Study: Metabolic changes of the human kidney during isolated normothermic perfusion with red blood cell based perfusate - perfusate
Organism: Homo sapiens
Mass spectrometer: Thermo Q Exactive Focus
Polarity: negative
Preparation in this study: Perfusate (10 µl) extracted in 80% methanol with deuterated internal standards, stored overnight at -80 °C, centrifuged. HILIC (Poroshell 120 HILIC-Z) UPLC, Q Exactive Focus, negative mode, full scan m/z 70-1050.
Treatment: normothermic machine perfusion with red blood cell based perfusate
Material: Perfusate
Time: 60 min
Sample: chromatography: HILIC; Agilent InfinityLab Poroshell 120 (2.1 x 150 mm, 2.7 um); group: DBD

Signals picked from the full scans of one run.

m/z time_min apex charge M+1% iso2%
159.075 0.38 7.5e4 - - -
112.001 0.38 3.7e4 - - -
224.104 0.39 3.1e4 - - -
340.795 0.39 6.7e4 - - -
221.874 0.39 5.6e4 - - -
162.931 0.39 4.7e4 - - -
315.893 0.39 3.6e4 - - -
174.887 0.40 5.2e4 - - -
223.872 0.40 4.3e4 - - -
334.797 0.40 3.6e4 - - -
76.970 0.41 7.1e4 - - -
96.986 0.42 7.9e4 - - -
152.035 0.44 1.9e5 - - -
316.889 0.44 1.3e5 1 26 -
95.980 0.44 8.4e4 - - -
394.867 0.44 6.9e4 1 31 -
338.794 0.44 4.6e4 - - -
264.944 0.46 3.1e4 - - -
87.045 0.46 1.8e5 - - -
337.796 0.46 4.4e4 - - -
151.043 0.48 4.5e4 - - -
96.986 0.48 6.6e4 - - -
194.856 0.50 5.9e4 - - -
196.853 0.50 5.3e4 - - -
136.898 0.50 3.1e4 - - -
125.900 0.50 4.5e4 - - -
237.871 0.51 4.3e4 - - -
234.872 0.51 4.2e4 - - -
238.870 0.53 4.3e4 - - -
196.903 0.53 1.0e5 - - -
143.915 0.53 5.2e4 - - -
125.900 0.53 3.9e4 - - -
162.982 0.54 5.5e4 - - -
240.871 0.55 5.7e4 - - -
83.033 0.55 1.0e5 - - -
96.977 0.55 5.4e4 - - -
118.004 0.64 4.0e4 - - -
192.911 0.65 1.3e5 - - -
142.996 0.66 3.1e4 - - -
287.081 0.69 6.6e4 - - -
125.900 0.69 3.4e4 - - -
98.967 0.72 4.8e4 - - -
172.958 0.75 2.6e5 - - -
235.953 0.80 3.3e4 - - -
173.957 0.80 3.0e4 - - -
160.954 0.81 8.6e4 - - -
178.963 0.83 3.2e4 - - -
100.985 0.84 6.0e4 - - -
134.973 0.91 9.2e4 - - -
217.878 0.91 3.1e4 - - -
176.983 0.97 1.3e5 - - -
156.012 0.98 3.6e4 - - -
157.976 1.00 3.8e4 - - -
433.141 1.03 3.2e4 - - -
101.981 1.04 5.5e4 - - -
246.950 1.04 5.1e4 - - -
152.939 1.04 3.0e4 - - -
200.020 1.05 4.2e4 - - -
141.923 1.05 8.0e4 - - -
371.055 1.05 3.6e4 - - -
259.028 1.07 2.0e5 1 10 -
96.986 1.07 9.0e4 - - -
321.210 1.09 5.8e4 - - -
134.865 1.10 2.2e5 - - -
279.163 1.10 5.9e4 - - -
271.064 1.10 4.3e4 - - -
210.088 1.11 1.5e5 - - -
151.040 1.11 1.1e5 - - -
309.174 1.11 1.0e5 1 12 -
358.057 1.11 6.6e4 - - -
222.077 1.11 3.3e4 - - -
337.205 1.11 3.2e4 - - -
197.020 1.11 3.2e4 - - -
272.072 1.11 3.1e4 - - -
208.926 1.12 3.5e4 - - -
156.912 1.12 3.0e4 - - -
206.929 1.12 4.4e4 - - -
188.986 1.12 4.2e4 - - -
353.200 1.14 4.8e4 - - -
183.005 1.14 7.2e4 - - -
223.097 1.15 1.7e5 - - -
245.894 1.15 1.5e5 - - -
223.108 1.15 3.7e4 - - -
452.008 1.15 3.2e4 - - -
125.900 1.15 3.2e4 - - -
172.991 1.16 8.6e4 - - -
96.986 1.17 7.9e4 - - -
182.009 1.17 5.0e4 - - -
315.136 1.18 3.7e4 - - -
369.174 1.19 4.3e4 - - -
158.956 1.20 9.0e4 - - -
374.053 1.20 3.1e4 - - -
159.869 1.20 3.0e4 - - -
155.874 1.21 1.8e5 - - -
157.872 1.21 9.3e4 - - -
179.918 1.21 3.6e4 - - -
695.310 1.23 2.6e5 1 36 8
96.986 1.23 7.8e4 - - -
238.077 1.24 1.5e5 2 23 -
215.122 1.24 7.4e4 - - -
181.134 1.24 3.4e4 - - -
91.022 1.26 9.6e4 - - -
341.179 1.26 5.1e4 - - -
388.155 1.27 4.7e4 - - -
239.092 1.28 5.2e4 - - -
194.939 1.29 3.5e4 - - -
91.022 1.29 1.7e5 - - -
274.039 1.29 8.5e4 - - -
327.163 1.29 6.9e4 - - -
373.099 1.29 3.7e4 - - -
433.066 1.29 3.2e4 - - -
397.351 1.30 2.2e5 - - -
359.083 1.30 3.9e4 - - -
452.072 1.30 3.8e4 - - -
246.007 1.31 2.7e5 1 8 -
174.986 1.31 9.8e4 - - -
130.957 1.31 4.3e4 - - -
270.097 1.31 4.5e4 - - -
239.085 1.32 2.3e5 1 10 -
166.014 1.32 3.1e4 - - -
161.097 1.32 2.9e5 1 11 -
299.080 1.32 1.7e5 - - -
389.290 1.32 8.2e4 1 24 -
323.104 1.32 3.3e4 - - -
285.207 1.33 2.8e5 1 17 -
257.939 1.33 7.9e4 - - -
223.134 1.33 5.7e4 - - -
141.011 1.34 1.5e5 - - -
192.066 1.34 1.4e5 - - -
251.092 1.34 1.0e5 - - -
152.986 1.35 3.4e4 - - -
143.008 1.35 5.2e4 - - -
229.101 1.36 4.5e4 - - -
255.081 1.36 4.2e4 - - -
368.081 1.36 4.0e4 - - -
195.114 1.36 4.1e4 - - -
182.988 1.36 3.7e4 - - -
153.103 1.37 4.1e4 - - -
378.053 1.37 3.0e4 - - -
221.104 1.38 2.3e5 - - -
259.028 1.38 7.7e4 - - -
331.263 1.41 1.6e5 1 25 -
226.061 1.41 1.2e5 - - -
227.059 1.41 1.2e5 - - -
259.137 1.41 8.6e4 - - -
180.078 1.41 5.7e4 - - -
149.097 1.41 5.3e4 - - -
270.088 1.41 4.4e4 - - -
118.005 1.41 3.6e4 - - -
445.199 1.41 3.3e4 - - -
146.024 1.41 1.1e5 - - -
211.046 1.41 6.6e4 - - -
189.067 1.41 3.0e4 - - -
445.084 1.43 1.8e5 - - -
306.251 1.43 1.6e5 - - -
126.905 1.43 1.3e5 - - -
96.986 1.43 1.0e5 - - -
242.038 1.43 7.7e4 - - -
171.831 1.43 6.6e4 - - -
189.861 1.43 4.9e4 - - -
232.992 1.43 4.6e4 - - -
344.037 1.43 4.2e4 - - -
339.326 1.44 4.1e4 - - -
215.122 1.44 3.8e4 - - -
165.837 1.44 3.4e4 - - -
156.103 1.44 3.2e4 - - -
296.267 1.44 3.1e4 - - -
116.071 1.44 3.0e4 - - -
399.220 1.44 6.1e4 - - -
357.067 1.44 4.3e4 - - -
253.144 1.44 3.4e4 - - -
431.087 1.45 1.9e5 1 40 -
330.918 1.45 6.5e4 - - -
361.235 1.45 6.4e4 - - -
243.036 1.45 6.4e4 - - -
563.504 1.45 2.5e5 1 41 -
286.202 1.45 1.2e5 - - -
172.991 1.45 9.9e4 - - -
325.238 1.45 9.0e4 - - -
566.523 1.45 7.8e4 - - -
365.230 1.45 7.5e4 - - -
164.091 1.45 7.0e4 - - -
137.072 1.45 7.0e4 - - -
568.333 1.45 6.7e4 - - -
521.315 1.45 6.5e4 - - -
188.986 1.45 5.6e4 - - -
450.092 1.45 5.6e4 - - -
198.954 1.45 5.1e4 - - -
454.051 1.45 4.7e4 - - -
524.110 1.45 4.6e4 - - -
121.944 1.45 3.6e4 - - -
246.007 1.46 2.8e5 - - -
225.025 1.46 2.5e5 - - -
375.220 1.46 2.1e5 - - -
363.251 1.46 2.1e5 1 26 -
233.154 1.46 1.9e5 - - -
381.173 1.46 1.0e5 - - -
119.947 1.46 9.8e4 - - -
341.250 1.46 9.4e4 - - -
232.008 1.46 6.1e4 - - -
276.931 1.46 5.8e4 - - -
136.040 1.46 5.6e4 - - -
258.920 1.46 4.9e4 - - -
128.949 1.46 4.4e4 - - -
208.926 1.46 3.9e4 - - -
415.146 1.46 3.3e4 - - -
329.269 1.47 2.1e5 - - -
91.022 1.47 1.9e5 - - -
169.834 1.47 1.4e5 - - -
359.047 1.47 1.3e5 - - -
318.228 1.47 1.2e5 - - -
339.253 1.47 1.1e5 - - -
301.060 1.47 9.6e4 - - -
567.534 1.47 8.5e4 - - -
431.031 1.47 6.9e4 - - -
338.999 1.47 6.8e4 - - -
285.064 1.47 6.7e4 - - -
246.075 1.47 6.2e4 - - -
206.163 1.47 5.4e4 - - -
243.107 1.47 5.1e4 - - -
359.083 1.47 4.9e4 - - -
445.138 1.47 4.6e4 - - -
137.035 1.47 4.5e4 - - -
300.025 1.47 2.7e5 - - -
151.040 1.47 2.4e5 - - -
565.520 1.47 1.9e5 - - -
169.050 1.47 1.5e5 - - -
561.488 1.47 1.4e5 1 35 -
226.007 1.47 1.1e5 - - -
447.296 1.47 1.1e5 - - -
380.032 1.47 1.0e5 - - -
125.061 1.47 1.0e5 - - -
365.267 1.47 8.8e4 - - -
319.152 1.47 8.4e4 - - -
242.055 1.47 7.7e4 - - -
131.061 1.47 6.8e4 - - -
381.373 1.47 4.0e4 - - -
315.057 1.48 2.6e5 1 23 55
301.022 1.48 2.1e5 - - -
389.076 1.48 1.7e5 1 31 -
240.132 1.48 1.5e5 - - -
167.836 1.48 1.2e5 - - -
162.056 1.48 1.1e5 - - -
337.311 1.48 1.0e5 - - -
355.158 1.48 9.3e4 - - -
119.061 1.48 8.7e4 - - -
559.472 1.48 7.9e4 - - -
411.384 1.48 7.7e4 - - -
383.189 1.48 6.1e4 - - -
251.092 1.48 6.0e4 - - -
323.019 1.48 5.5e4 - - -
397.368 1.48 5.2e4 - - -
449.312 1.48 4.6e4 - - -
241.144 1.48 2.4e5 - - -
539.505 1.48 2.0e5 1 36 -
161.097 1.48 1.8e5 - - -
295.264 1.48 1.7e5 - - -
535.473 1.48 1.5e5 1 36 -
448.064 1.48 1.4e5 - - -
245.895 1.48 1.4e5 - - -
375.041 1.48 1.1e5 - - -
421.280 1.48 1.1e5 - - -
349.204 1.48 1.0e5 - - -
290.078 1.48 9.8e4 - - -
449.061 1.48 9.1e4 - - -
446.084 1.48 8.1e4 - - -
226.181 1.48 7.7e4 - - -
155.071 1.48 7.3e4 - - -
218.876 1.48 7.2e4 - - -
361.287 1.48 7.0e4 - - -
274.039 1.48 6.2e4 - - -
439.379 1.48 6.1e4 - - -
226.066 1.48 5.2e4 - - -
191.108 1.48 4.9e4 - - -
337.236 1.49 2.4e5 1 28 -
301.005 1.49 2.2e5 - - -
298.046 1.49 2.0e5 - - -
349.352 1.49 1.6e5 - - -
195.139 1.49 1.6e5 - - -
433.011 1.49 1.5e5 - - -
387.097 1.49 1.5e5 - - -
249.186 1.49 1.5e5 - - -
538.642 1.49 1.4e5 - - -
375.024 1.49 1.4e5 - - -
534.611 1.49 1.1e5 - - -
251.202 1.49 8.1e4 - - -
270.399 1.49 8.1e4 - - -
377.003 1.49 7.9e4 - - -
509.457 1.49 7.8e4 - - -
521.082 1.49 7.8e4 - - -
433.066 1.49 4.9e4 - - -
508.743 1.49 1.7e5 - - -
420.418 1.49 1.4e5 - - -
138.019 1.49 1.4e5 - - -
313.238 1.49 1.3e5 - - -
299.369 1.49 1.3e5 - - -
509.604 1.49 1.2e5 - - -
211.134 1.49 1.2e5 - - -
449.363 1.49 1.2e5 - - -
169.087 1.49 1.1e5 - - -
312.379 1.49 1.0e5 - - -
357.013 1.49 1.0e5 - - -
287.222 1.49 8.2e4 - - -
187.097 1.49 7.1e4 - - -
302.984 1.49 6.7e4 - - -
182.046 1.49 5.2e4 - - -
206.929 1.49 4.5e4 - - -
137.024 1.49 4.3e4 - - -
299.259 1.50 2.7e5 1 19 -
213.186 1.50 2.6e5 - - -
249.113 1.50 2.6e5 - - -
269.212 1.50 2.6e5 - - -
248.080 1.50 2.5e5 - - -
238.342 1.50 2.2e5 - - -
329.152 1.50 2.2e5 - - -
220.146 1.50 2.0e5 - - -
295.227 1.50 1.5e5 - - -
328.133 1.50 1.5e5 - - -
537.415 1.50 1.4e5 - - -
213.149 1.50 1.3e5 - - -
110.976 1.50 1.2e5 - - -
447.133 1.50 1.2e5 - - -
407.168 1.50 1.1e5 - - -
183.139 1.50 1.0e5 - - -
221.082 1.50 1.0e5 - - -
495.405 1.50 1.0e5 - - -
197.154 1.50 9.6e4 - - -
453.176 1.50 7.8e4 - - -
145.051 1.50 7.3e4 - - -
439.343 1.50 7.1e4 - - -
173.118 1.50 7.0e4 - - -
167.107 1.50 6.8e4 - - -
591.462 1.50 6.7e4 - - -
155.107 1.50 6.4e4 - - -
425.363 1.50 6.3e4 - - -
267.196 1.50 5.5e4 - - -
354.163 1.50 2.7e5 - - -
593.478 1.50 2.7e5 1 40 -
467.374 1.50 2.2e5 1 29 -
378.191 1.50 1.9e5 - - -
167.020 1.50 1.9e5 - - -
539.431 1.50 1.8e5 - - -
445.332 1.50 1.7e5 - - -
169.123 1.50 1.5e5 - - -
311.222 1.50 1.3e5 - - -
447.348 1.50 1.2e5 - - -
244.137 1.50 1.2e5 - - -
222.315 1.50 1.2e5 - - -
465.358 1.50 1.2e5 - - -
517.390 1.50 1.0e5 - - -
370.060 1.50 9.5e4 - - -
493.389 1.50 9.4e4 - - -
243.196 1.50 9.3e4 - - -
250.343 1.50 8.5e4 - - -
143.071 1.50 8.5e4 - - -
183.102 1.50 8.3e4 - - -
463.342 1.50 8.2e4 - - -
215.165 1.50 8.2e4 - - -
331.149 1.50 8.0e4 - - -
511.400 1.50 7.9e4 - - -
147.066 1.50 7.5e4 - - -
197.129 1.50 6.9e4 - - -
519.405 1.50 6.5e4 - - -
201.149 1.50 6.3e4 - - -
239.165 1.50 6.1e4 - - -
240.871 1.50 5.0e4 - - -
183.004 1.50 4.3e4 - - -
308.060 1.51 8.7e4 - - -
217.144 1.51 7.0e4 - - -
168.050 1.51 5.3e4 - - -
76.970 1.51 5.2e4 - - -
171.066 1.51 4.7e4 - - -
332.083 1.52 8.8e4 - - -
555.153 1.52 5.8e4 - - -
133.992 1.52 4.9e4 - - -
99.006 1.52 1.5e5 - - -
75.009 1.52 9.6e4 - - -
173.072 1.53 6.0e4 - - -
172.026 1.53 1.0e5 - - -
174.986 1.53 6.5e4 - - -
274.039 1.53 3.0e4 - - -
150.056 1.54 9.9e4 - - -
336.327 1.54 4.7e4 - - -
201.063 1.54 3.2e4 - - -
118.005 1.55 5.2e4 - - -
167.057 1.55 5.0e4 - - -
268.166 1.55 9.7e4 - - -
96.976 1.55 7.3e4 - - -
123.012 1.55 5.7e4 - - -
158.090 1.55 3.3e4 - - -
183.015 1.56 6.4e4 - - -
227.041 1.56 6.0e4 - - -
117.019 1.56 4.6e4 - - -
127.040 1.56 3.4e4 - - -
243.036 1.56 3.4e4 - - -
115.004 1.56 2.2e5 - - -
157.050 1.56 9.1e4 - - -
185.045 1.56 6.1e4 - - -
98.972 1.56 4.5e4 - - -
159.869 1.56 3.4e4 - - -
